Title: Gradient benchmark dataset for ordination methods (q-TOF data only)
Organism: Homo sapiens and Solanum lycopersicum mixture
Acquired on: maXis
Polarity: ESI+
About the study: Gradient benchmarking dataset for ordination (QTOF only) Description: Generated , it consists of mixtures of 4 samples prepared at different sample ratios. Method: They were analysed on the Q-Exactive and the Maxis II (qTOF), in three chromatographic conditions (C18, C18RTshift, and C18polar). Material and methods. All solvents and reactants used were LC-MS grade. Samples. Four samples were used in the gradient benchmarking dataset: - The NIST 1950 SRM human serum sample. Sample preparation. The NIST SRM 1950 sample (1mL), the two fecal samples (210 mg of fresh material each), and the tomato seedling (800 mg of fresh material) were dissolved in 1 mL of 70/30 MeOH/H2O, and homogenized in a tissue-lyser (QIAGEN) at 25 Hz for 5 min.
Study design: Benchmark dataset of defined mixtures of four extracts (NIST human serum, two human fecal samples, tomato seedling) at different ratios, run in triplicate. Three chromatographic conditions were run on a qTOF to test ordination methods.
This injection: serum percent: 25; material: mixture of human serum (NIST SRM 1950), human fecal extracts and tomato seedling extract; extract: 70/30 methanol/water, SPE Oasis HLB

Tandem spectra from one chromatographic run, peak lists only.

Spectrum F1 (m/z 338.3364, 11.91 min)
M/Z;abundance
81.069;12
86.057;14
86.095;15
91.051;15
93.068;52
95.084;80
97.062;52
97.099;68
100.074;63
100.110;12
107.084;89
109.100;42
111.079;68
111.116;43
114.090;68
121.100;72
123.117;21
125.095;42
128.106;34
135.116;100
139.111;27
142.121;33
149.132;76
153.125;20
156.137;19
163.147;18
167.144;14
177.165;17
184.169;17
191.177;22
195.172;12
233.226;13
247.239;12
296.329;48
303.303;37
321.315;26

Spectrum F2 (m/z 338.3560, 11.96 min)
M/Z;abundance
81.069;29
83.081;16
86.059;17
93.068;41
95.085;60
97.064;49
97.100;74
100.075;56
107.085;61
109.097;43
110.099;18
111.079;53
111.116;42
114.089;45
115.093;18
121.100;56
122.104;15
123.121;14
125.095;21
128.106;36
135.114;100
136.121;19
139.112;44
142.158;14
149.131;61
163.148;39
170.153;20
191.179;21
195.175;20
205.194;18
207.210;14
212.201;14
282.281;19
296.332;35
303.303;49
321.314;27

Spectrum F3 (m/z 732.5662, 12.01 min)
M/Z;abundance
135.115;4
147.118;2
149.130;4
158.080;8
159.116;3
161.131;3
163.146;4
175.148;6
177.126;4
191.141;4
198.112;3
201.164;5
203.140;3
211.147;8
213.165;4
215.180;14
217.195;2
229.159;4
229.196;5
239.175;4
243.171;4
252.162;4
257.190;4
266.182;3
278.176;4
280.187;3
304.194;5
318.214;3
321.257;15
322.257;3
332.222;3
339.267;36
340.275;8
414.301;100
415.305;30
416.306;4

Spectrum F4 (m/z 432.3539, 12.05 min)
M/Z;abundance
95.084;3
105.065;2
107.086;3
109.100;5
110.105;2
135.078;8
150.063;3
151.074;36
152.082;13
153.059;2
159.118;3
163.109;2
164.082;24
165.087;5
166.084;2
173.093;4
177.082;4
188.082;2
189.089;15
189.122;3
190.097;5
191.065;2
191.106;100
192.110;18
193.092;2
203.107;3
205.124;6
206.122;2
217.122;3
231.136;2
295.293;2
303.298;2

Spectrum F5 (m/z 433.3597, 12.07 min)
M/Z;abundance
95.081;1
109.102;2
121.065;2
123.078;1
123.115;1
135.079;8
145.098;1
149.059;1
149.093;2
150.064;2
151.075;43
152.080;12
153.085;2
163.075;3
163.111;5
164.082;22
164.113;2
165.089;5
173.098;3
175.110;2
176.082;3
177.089;11
187.114;1
189.089;12
190.092;3
191.106;100
192.109;12
193.116;2
203.105;4
205.122;7
217.118;2
218.127;1
219.139;2
295.301;4
399.324;2
415.357;1

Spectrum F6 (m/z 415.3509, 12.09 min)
M/Z;abundance
91.049;6
111.039;5
119.084;14
121.057;6
133.104;7
135.080;12
151.074;100
152.051;7
162.063;5
163.076;6
163.107;10
176.087;7
177.091;35
178.092;9
187.114;9
191.107;53
205.123;42
219.134;8

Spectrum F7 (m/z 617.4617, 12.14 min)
M/Z;abundance
125.986;9
137.134;14
168.000;7
195.099;10
248.976;6
254.928;8
269.934;12
287.951;10
289.004;7
290.924;9
291.940;7
309.957;6
326.797;6
331.951;14
335.219;33
336.229;7
339.249;14
346.789;7
349.961;10
350.942;8
351.958;8
373.203;9
393.971;9
395.968;11
413.985;10
415.969;16
435.982;9
456.007;9
475.993;23
477.929;9
477.993;29
494.010;9
539.927;6
540.005;100
558.019;16
615.467;10

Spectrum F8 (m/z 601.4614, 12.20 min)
M/Z;abundance
111.079;5
121.099;4
133.097;4
155.113;5
231.140;5
558.020;8
598.461;5
599.471;11
601.467;100

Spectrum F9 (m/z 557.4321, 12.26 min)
M/Z;abundance
81.070;5
99.082;8
109.099;6
119.088;5
137.131;6
165.088;31
195.099;5
205.126;5
217.115;4
557.436;100

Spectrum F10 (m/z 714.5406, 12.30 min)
M/Z;abundance
96.084;5
107.085;3
133.100;3
161.132;3
195.140;4
225.156;3
233.226;5
250.251;21
262.252;100
263.258;22
264.268;11
265.268;3
272.248;3
280.268;12
293.141;3
300.129;3
364.231;3
415.300;3
504.471;5
516.474;9
517.485;3
518.491;6
534.489;6
535.499;8
601.522;3
696.540;4
698.572;5
711.499;4

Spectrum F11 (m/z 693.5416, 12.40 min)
M/Z;abundance
109.100;5
148.991;5
149.131;5
262.258;13
308.285;8
317.209;9
326.303;20
439.366;5
522.517;17
524.511;10
534.529;11
552.534;100
553.537;41
554.503;6
554.550;8
565.310;5

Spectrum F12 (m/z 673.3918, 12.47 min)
M/Z;abundance
135.115;2
139.027;2
142.122;2
148.990;2
166.094;2
182.078;2
184.079;5
194.995;3
195.098;2
200.163;2
208.057;4
237.227;2
260.042;4
277.217;2
288.041;3
305.240;2
308.295;100
309.258;4
309.296;24
316.081;4
318.055;3
334.087;11
335.079;3
336.083;5
348.080;2
355.261;3
357.274;2
364.091;3
419.307;2
494.501;2
641.305;2
641.363;8
642.375;5
643.376;5
671.525;2

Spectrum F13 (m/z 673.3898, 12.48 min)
M/Z;abundance
109.100;2
121.096;2
138.125;1
140.105;2
156.141;2
156.987;2
176.033;2
181.084;2
184.074;6
197.093;2
199.179;2
208.060;4
245.042;2
265.245;2
271.118;2
288.042;6
299.249;2
308.294;100
309.256;2
309.294;20
310.303;3
316.073;4
318.040;2
318.068;2
320.058;2
334.084;14
335.087;3
336.087;3
355.264;3
447.182;2
641.366;8
642.357;3
642.393;2
643.373;5
644.364;3
671.495;2

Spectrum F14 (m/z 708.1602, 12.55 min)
M/Z;abundance
109.102;12
123.041;7
127.106;9
133.101;8
134.982;48
142.935;15
184.072;7
197.076;8
198.005;7
247.170;8
250.125;7
264.260;8
265.246;8
286.016;7
299.257;9
342.226;8
365.232;7
439.203;7
447.261;8
495.275;30
496.262;9
551.330;21
573.484;11
575.504;41
576.497;11
593.457;16
595.461;27
596.476;16
597.479;48
598.485;22
607.383;12
608.385;9
663.455;13
664.456;14
705.437;9
708.169;100

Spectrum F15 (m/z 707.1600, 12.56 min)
M/Z;abundance
134.981;7
184.071;3
223.069;4
224.062;3
225.052;4
227.039;4
285.014;4
286.010;3
287.007;3
299.069;3
300.062;5
301.057;4
341.023;2
355.070;6
356.079;6
357.069;11
358.073;3
359.033;7
359.068;2
360.034;3
361.038;3
373.095;4
374.101;4
431.082;3
495.273;3
534.524;3
535.539;3
551.331;4
575.502;6
593.447;3
595.478;6
597.487;7
598.495;4
607.392;4
663.449;4
707.169;100

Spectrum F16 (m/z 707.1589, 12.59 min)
M/Z;abundance
134.979;2
167.054;2
223.062;3
224.065;2
225.049;2
226.052;1
227.037;1
266.997;1
285.008;3
286.006;1
287.009;2
299.062;5
300.061;3
301.062;5
343.012;1
355.069;6
356.070;5
357.069;6
358.065;3
359.036;2
360.025;3
361.027;2
362.035;2
371.101;1
372.096;1
373.097;1
374.094;1
429.082;1
431.087;2
575.494;2
595.477;1
596.469;1
597.485;3
598.490;1
607.391;1
707.168;100

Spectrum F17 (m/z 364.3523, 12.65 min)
M/Z;abundance
95.046;3
98.057;5
109.100;3
112.076;3
140.107;6
152.095;3
154.121;13
163.122;4
224.121;3
301.222;3
307.215;3
308.292;9
364.357;100

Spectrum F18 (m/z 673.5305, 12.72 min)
M/Z;abundance
93.067;2
109.095;3
125.094;2
135.079;3
135.117;2
145.100;8
147.117;4
149.131;6
161.132;4
163.148;4
175.151;2
184.072;2
187.147;2
201.164;5
213.164;2
215.143;2
215.179;7
216.180;3
227.145;13
227.180;3
241.162;5
245.154;22
259.166;4
265.251;3
283.262;3
309.256;50
310.261;11
319.244;7
337.253;35
338.252;7
355.206;2
355.262;100
356.266;25
357.273;8
373.277;5
374.277;3

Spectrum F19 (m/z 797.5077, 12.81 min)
M/Z;abundance
112.995;30
179.099;29
184.071;49
229.091;49
233.169;28
243.084;34
293.097;27
393.216;31
519.290;84
520.299;34
538.514;100
539.524;56

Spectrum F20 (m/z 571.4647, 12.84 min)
M/Z;abundance
95.081;6
135.115;4
165.091;100
166.093;11
167.087;4
195.098;4
205.197;6
236.111;4
237.110;4
284.295;6
343.977;5
569.559;5

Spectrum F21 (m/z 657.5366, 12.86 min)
M/Z;abundance
83.071;4
107.084;4
121.101;3
125.091;3
147.115;7
149.130;6
163.147;7
173.132;3
175.144;5
181.118;4
189.164;5
191.179;4
195.174;6
201.162;10
203.175;6
215.180;7
221.154;4
223.096;3
227.178;3
229.210;3
232.181;3
243.176;4
243.213;13
247.173;5
247.237;6
248.180;4
249.182;9
261.185;11
265.254;10
283.265;4
299.260;4
339.262;4
355.266;6
357.279;100
358.281;28
359.296;6

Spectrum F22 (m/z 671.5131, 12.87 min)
M/Z;abundance
133.102;10
135.077;7
141.120;11
145.062;10
145.103;20
149.134;12
161.132;16
163.146;10
184.073;8
199.150;13
203.174;9
215.182;13
241.158;7
245.073;8
245.155;21
251.242;7
255.168;6
279.227;8
280.264;7
281.262;10
282.276;10
299.254;19
300.260;7
309.256;58
310.261;10
310.305;22
311.313;9
318.046;7
319.234;7
337.251;25
355.264;100
356.265;24
357.275;8
364.097;7
373.282;11
654.545;19

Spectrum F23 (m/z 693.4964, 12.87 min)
M/Z;abundance
93.072;3
149.133;5
196.007;3
249.108;3
267.117;3
283.179;3
321.237;19
335.165;3
395.250;3
396.265;4
435.275;4
552.529;3
693.505;100

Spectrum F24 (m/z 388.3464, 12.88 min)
M/Z;abundance
106.066;11
107.071;36
122.096;100
123.099;16
149.024;21
225.074;11

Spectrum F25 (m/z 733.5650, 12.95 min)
M/Z;abundance
95.086;7
107.083;5
123.121;4
134.961;5
135.118;7
156.965;5
175.139;5
181.042;4
181.118;4
193.118;5
195.136;9
201.159;12
205.118;3
215.176;9
229.197;4
243.216;6
245.223;8
247.169;7
249.184;7
261.185;10
263.188;4
263.232;4
275.191;6
313.272;4
321.250;10
325.130;3
339.274;6
355.262;5
357.279;100
358.280;26
359.291;11
360.302;8
575.487;4
621.496;4
731.471;7
731.542;6

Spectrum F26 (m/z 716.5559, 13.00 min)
M/Z;abundance
115.072;7
117.092;4
157.100;4
177.127;5
193.083;6
247.247;5
252.264;12
264.268;100
265.274;13
266.278;6
272.259;6
282.282;12
283.284;6
339.281;5
506.499;5
518.499;10
519.496;5
536.512;11
601.503;4
603.562;5
702.393;5
713.495;4

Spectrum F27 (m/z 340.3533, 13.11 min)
M/Z;abundance
91.053;6
95.084;9
97.101;14
102.094;7
107.091;7
111.077;9
111.112;8
114.076;8
114.088;8
116.109;11
121.099;7
125.095;9
128.111;7
135.113;8
139.111;6
153.133;9
160.105;5
180.068;5
181.156;8
184.166;6
195.168;8
240.228;6
256.251;6
321.316;5
338.348;12
340.357;100

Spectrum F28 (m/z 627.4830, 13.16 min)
M/Z;abundance
99.077;5
135.115;7
145.058;30
181.080;5
193.082;5
205.190;5
219.211;10
223.212;5
252.231;7
280.203;9
298.236;5
341.242;7
385.244;6
415.985;12
457.989;7
477.987;10
479.985;7
542.011;10
623.035;6
623.957;5
624.039;100
624.981;5
625.032;30

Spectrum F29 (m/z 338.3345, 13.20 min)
M/Z;abundance
93.072;32
95.086;58
97.065;44
97.103;41
100.072;40
114.091;35
121.101;69
128.110;50
135.115;100
139.108;40
142.122;72
144.135;55
150.133;42
163.144;47
177.166;44
219.859;31
242.242;36
254.282;39

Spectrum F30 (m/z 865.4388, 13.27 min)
M/Z;abundance
117.096;3
121.064;2
197.075;3
323.254;5
697.538;100
698.539;39
699.539;16
700.534;3
719.514;3
819.450;2

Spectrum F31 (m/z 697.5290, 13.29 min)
M/Z;abundance
95.085;1
183.047;1
184.069;2
322.238;2
323.255;12
324.260;3
397.282;5
414.292;3
573.488;2
575.504;2
695.430;2
695.525;2
697.538;100

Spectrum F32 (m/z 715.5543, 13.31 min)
M/Z;abundance
95.086;8
121.100;4
135.114;8
149.128;6
163.147;9
167.105;4
175.148;5
177.160;9
181.121;4
193.122;5
195.138;21
205.159;5
205.194;4
209.158;6
215.179;5
217.195;4
219.175;4
221.153;10
223.170;9
231.171;4
235.167;6
247.169;10
249.182;10
261.180;6
263.202;7
275.198;10
277.218;5
323.265;4
341.284;13
357.280;100
358.254;4
358.285;22
359.293;51
360.296;15
363.169;5
715.558;6

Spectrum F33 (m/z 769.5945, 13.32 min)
M/Z;abundance
181.085;4
189.164;9
191.177;4
209.155;5
210.086;4
215.175;7
219.173;9
221.113;5
229.201;5
263.197;10
295.146;4
339.267;4
357.281;100
358.280;30
359.258;8
359.295;32
360.300;6
415.283;7
437.195;5
577.310;6
606.409;4
647.408;5
648.386;4
715.574;10
716.556;6

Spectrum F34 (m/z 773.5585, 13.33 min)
M/Z;abundance
95.082;2
115.056;1
131.070;2
175.144;1
184.075;2
333.182;1
357.290;2
358.277;2
359.286;3
360.297;1
415.282;13
416.275;3
606.411;1
771.517;2
771.563;3
773.569;100

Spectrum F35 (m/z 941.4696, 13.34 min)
M/Z;abundance
165.085;3
267.120;3
415.283;4
416.296;4
572.332;3
773.384;3
773.452;5
773.571;100
774.373;3
774.575;60
775.482;3
775.570;20
776.579;4
895.464;5
896.494;4
897.501;3
903.084;3

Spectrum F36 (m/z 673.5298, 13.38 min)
M/Z;abundance
95.084;5
107.085;5
121.100;7
123.115;5
141.123;9
147.116;7
149.131;13
161.131;13
163.148;12
175.147;6
189.167;8
193.120;12
195.134;7
203.179;5
207.137;9
215.181;8
229.157;5
235.246;6
245.221;9
246.227;6
247.171;12
253.253;14
254.261;5
257.191;5
261.187;10
263.237;12
275.197;10
281.248;17
299.258;72
300.259;19
311.270;9
321.255;5
339.263;15
340.270;5
357.278;100
358.282;22

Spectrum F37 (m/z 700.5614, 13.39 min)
M/Z;abundance
95.082;2
119.084;3
124.999;1
184.072;1
191.136;1
239.233;1
252.268;12
253.274;1
256.260;3
264.268;100
265.271;20
266.274;4
282.279;13
283.280;3
321.234;3
490.493;1
491.500;1
502.492;3
503.510;1
504.505;2
520.512;4
521.511;3
522.520;1
573.490;2
575.509;2
682.555;3
683.567;2
697.543;3
698.541;2

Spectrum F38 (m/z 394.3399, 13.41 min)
M/Z;abundance
134.096;26
135.098;2
322.251;9
323.255;12
324.264;3
379.302;2
394.345;100

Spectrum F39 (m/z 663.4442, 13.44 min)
M/Z;abundance
175.111;3
207.096;4
249.104;3
251.048;5
307.108;4
327.086;6
334.236;4
363.294;4
383.141;17
439.203;49
440.208;15
494.496;8
495.183;6
495.266;100
496.264;42
497.278;8
551.327;52
552.332;21
553.326;5
607.389;18
608.408;8
609.399;3
622.031;5
661.484;4
661.534;4

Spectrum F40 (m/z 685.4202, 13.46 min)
M/Z;abundance
93.068;17
95.082;25
97.095;15
109.099;17
123.043;18
135.116;18
169.026;23
175.113;22
175.145;15
179.181;14
190.907;18
210.084;17
239.238;31
245.222;37
283.118;15
312.260;17
313.271;20
355.267;16
439.219;14
571.476;31
573.484;59
574.493;37
575.507;100
576.504;53
682.559;15
